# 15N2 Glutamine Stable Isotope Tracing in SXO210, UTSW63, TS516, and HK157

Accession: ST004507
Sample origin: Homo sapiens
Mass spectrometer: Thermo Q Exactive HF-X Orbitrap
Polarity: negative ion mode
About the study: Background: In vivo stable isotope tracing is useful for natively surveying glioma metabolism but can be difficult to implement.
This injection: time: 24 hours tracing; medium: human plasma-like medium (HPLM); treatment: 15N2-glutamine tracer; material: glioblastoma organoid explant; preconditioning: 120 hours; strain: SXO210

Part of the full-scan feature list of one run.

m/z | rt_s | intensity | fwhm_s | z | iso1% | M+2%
167.058 | 851 | 5.7e4 | 10 | - | - | -
121.033 | 853 | 1.4e5 | 6 | - | - | -
85.030 | 853 | 9.3e4 | 10 | - | - | -
99.020 | 853 | 7.1e4 | 46 | - | - | -
126.020 | 853 | 6.4e4 | 27 | - | - | -
389.892 | 853 | 5.9e4 | 31 | - | - | -
470.895 | 854 | 9.6e4 | 40 | - | - | -
99.009 | 854 | 9.2e4 | 10 | - | - | -
121.055 | 855 | 3.3e5 | 6 | - | - | -
121.005 | 855 | 3.2e5 | 6 | - | - | -
165.002 | 855 | 1.8e5 | 27 | - | - | -
166.018 | 855 | 9.4e4 | 36 | - | - | -
119.060 | 855 | 9.0e4 | 17 | - | - | -
185.118 | 855 | 6.9e4 | 30 | - | - | -
252.945 | 855 | 5.7e4 | 58 | - | - | -
185.082 | 855 | 5.4e4 | 35 | - | - | -
370.936 | 856 | 8.1e4 | 66 | - | - | -
196.904 | 856 | 6.7e4 | 24 | - | - | -
121.032 | 857 | 2.6e5 | 20 | - | - | -
238.108 | 857 | 5.8e4 | 8 | - | - | -
172.970 | 858 | 5.3e5 | 95 | - | - | -
75.009 | 858 | 3.3e5 | 15 | - | - | -
164.982 | 858 | 2.2e5 | 6 | - | - | -
310.915 | 858 | 1.5e5 | 83 | - | - | -
80.917 | 858 | 5.8e4 | 17 | - | - | -
77.040 | 860 | 2.6e5 | 5 | - | - | -
165.028 | 860 | 1.7e5 | 17 | - | - | -
263.036 | 860 | 1.5e5 | 43 | - | - | -
166.025 | 860 | 1.4e5 | 10 | - | - | -
166.027 | 860 | 6.4e4 | 7 | - | - | -
120.022 | 860 | 5.2e4 | 7 | - | - | -
250.948 | 861 | 6.1e5 | 89 | - | - | -
155.005 | 861 | 2.2e5 | 40 | - | - | -
125.899 | 861 | 1.0e5 | 23 | - | - | -
147.030 | 861 | 6.8e4 | 28 | - | - | -
392.918 | 861 | 5.7e4 | 27 | - | - | -
165.008 | 862 | 2.2e5 | 12 | - | - | -
556.870 | 862 | 6.7e4 | 38 | - | - | -
155.037 | 862 | 6.1e4 | 15 | - | - | -
76.970 | 863 | 2.2e5 | 49 | - | - | -
